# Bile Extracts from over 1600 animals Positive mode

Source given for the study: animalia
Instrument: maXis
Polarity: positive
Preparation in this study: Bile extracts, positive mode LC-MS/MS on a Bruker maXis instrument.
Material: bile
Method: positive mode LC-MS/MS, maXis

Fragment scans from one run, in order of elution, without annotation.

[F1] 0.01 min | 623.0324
peak_list:
- mz: 540.0064
  intensity: 100
- mz: 623.0319
  intensity: 92
- mz: 477.9888
  intensity: 38
- mz: 558.0181
  intensity: 38
- mz: 475.9937
  intensity: 28
- mz: 393.9695
  intensity: 25
- mz: 455.9882
  intensity: 23
- mz: 415.9706
  intensity: 16
- mz: 413.9760
  intensity: 13
- mz: 331.9538
  intensity: 12

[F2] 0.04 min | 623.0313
peak_list:
- mz: 540.0062
  intensity: 100
- mz: 623.0327
  intensity: 95
- mz: 477.9883
  intensity: 43
- mz: 558.0199
  intensity: 35
- mz: 475.9908
  intensity: 26
- mz: 393.9673
  intensity: 24
- mz: 455.9873
  intensity: 21
- mz: 413.9770
  intensity: 14
- mz: 415.9679
  intensity: 12
- mz: 541.0077
  intensity: 11

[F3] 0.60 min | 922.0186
peak_list:
- mz: 922.0141
  intensity: 100
- mz: 280.0882
  intensity: 5
- mz: 587.8864
  intensity: 4
- mz: 164.9296
  intensity: 4
- mz: 349.9501
  intensity: 4
- mz: 437.9521
  intensity: 3
- mz: 482.9709
  intensity: 3
- mz: 566.8961
  intensity: 3

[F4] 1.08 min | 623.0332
peak_list:
- mz: 540.0076
  intensity: 100
- mz: 623.0312
  intensity: 95
- mz: 477.9894
  intensity: 38
- mz: 558.0161
  intensity: 30
- mz: 393.9691
  intensity: 24
- mz: 455.9868
  intensity: 22
- mz: 475.9961
  intensity: 21
- mz: 413.9729
  intensity: 17
- mz: 415.9709
  intensity: 13
- mz: 541.0070
  intensity: 13

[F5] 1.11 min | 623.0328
peak_list:
- mz: 540.0067
  intensity: 100
- mz: 623.0316
  intensity: 94
- mz: 477.9910
  intensity: 35
- mz: 558.0187
  intensity: 35
- mz: 475.9945
  intensity: 27
- mz: 455.9887
  intensity: 23
- mz: 393.9705
  intensity: 19
- mz: 413.9772
  intensity: 16
- mz: 415.9728
  intensity: 14
- mz: 331.9522
  intensity: 12

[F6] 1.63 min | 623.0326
peak_list:
- mz: 540.0048
  intensity: 100
- mz: 623.0319
  intensity: 95
- mz: 477.9875
  intensity: 39
- mz: 558.0172
  intensity: 33
- mz: 393.9706
  intensity: 24
- mz: 475.9937
  intensity: 24
- mz: 455.9890
  intensity: 21
- mz: 415.9686
  intensity: 16
- mz: 413.9777
  intensity: 16
- mz: 331.9548
  intensity: 15

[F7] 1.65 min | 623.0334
peak_list:
- mz: 540.0043
  intensity: 100
- mz: 623.0310
  intensity: 93
- mz: 477.9883
  intensity: 40
- mz: 558.0170
  intensity: 38
- mz: 475.9941
  intensity: 28
- mz: 455.9878
  intensity: 24
- mz: 393.9703
  intensity: 24
- mz: 413.9763
  intensity: 16
- mz: 415.9724
  intensity: 14
- mz: 331.9517
  intensity: 12

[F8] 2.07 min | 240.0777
peak_list:
- mz: 165.0494
  intensity: 100
- mz: 198.0324
  intensity: 36
- mz: 240.0781
  intensity: 21
- mz: 199.0339
  intensity: 18
- mz: 208.0184
  intensity: 12
- mz: 134.0692
  intensity: 11
- mz: 166.0581
  intensity: 11
- mz: 133.0637
  intensity: 11
- mz: 221.9823
  intensity: 7
- mz: 214.9307
  intensity: 6

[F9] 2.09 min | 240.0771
peak_list:
- mz: 165.0513
  intensity: 100
- mz: 198.0314
  intensity: 35
- mz: 133.0592
  intensity: 15
- mz: 149.0581
  intensity: 6
- mz: 166.0524
  intensity: 6
- mz: 207.0080
  intensity: 6
- mz: 124.0493
  intensity: 5
- mz: 134.0645
  intensity: 5
- mz: 199.0362
  intensity: 4
- mz: 198.9642
  intensity: 4

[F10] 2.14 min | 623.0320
peak_list:
- mz: 540.0054
  intensity: 100
- mz: 623.0308
  intensity: 85
- mz: 477.9883
  intensity: 40
- mz: 558.0165
  intensity: 39
- mz: 475.9931
  intensity: 27
- mz: 393.9705
  intensity: 24
- mz: 455.9882
  intensity: 21
- mz: 413.9787
  intensity: 19
- mz: 415.9709
  intensity: 15
- mz: 541.0106
  intensity: 14

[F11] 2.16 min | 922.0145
peak_list:
- mz: 922.0114
  intensity: 100
- mz: 238.0286
  intensity: 13
- mz: 298.0769
  intensity: 10
- mz: 789.9921
  intensity: 5
- mz: 298.0442
  intensity: 3
- mz: 565.9371
  intensity: 3
- mz: 240.0429
  intensity: 3
- mz: 601.9820
  intensity: 2
- mz: 330.8723
  intensity: 2
- mz: 301.1386
  intensity: 2

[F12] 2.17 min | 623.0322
peak_list:
- mz: 540.0054
  intensity: 100
- mz: 623.0319
  intensity: 92
- mz: 477.9891
  intensity: 39
- mz: 558.0168
  intensity: 32
- mz: 475.9914
  intensity: 23
- mz: 455.9878
  intensity: 20
- mz: 393.9687
  intensity: 19
- mz: 413.9748
  intensity: 16
- mz: 415.9702
  intensity: 15
- mz: 541.0131
  intensity: 12
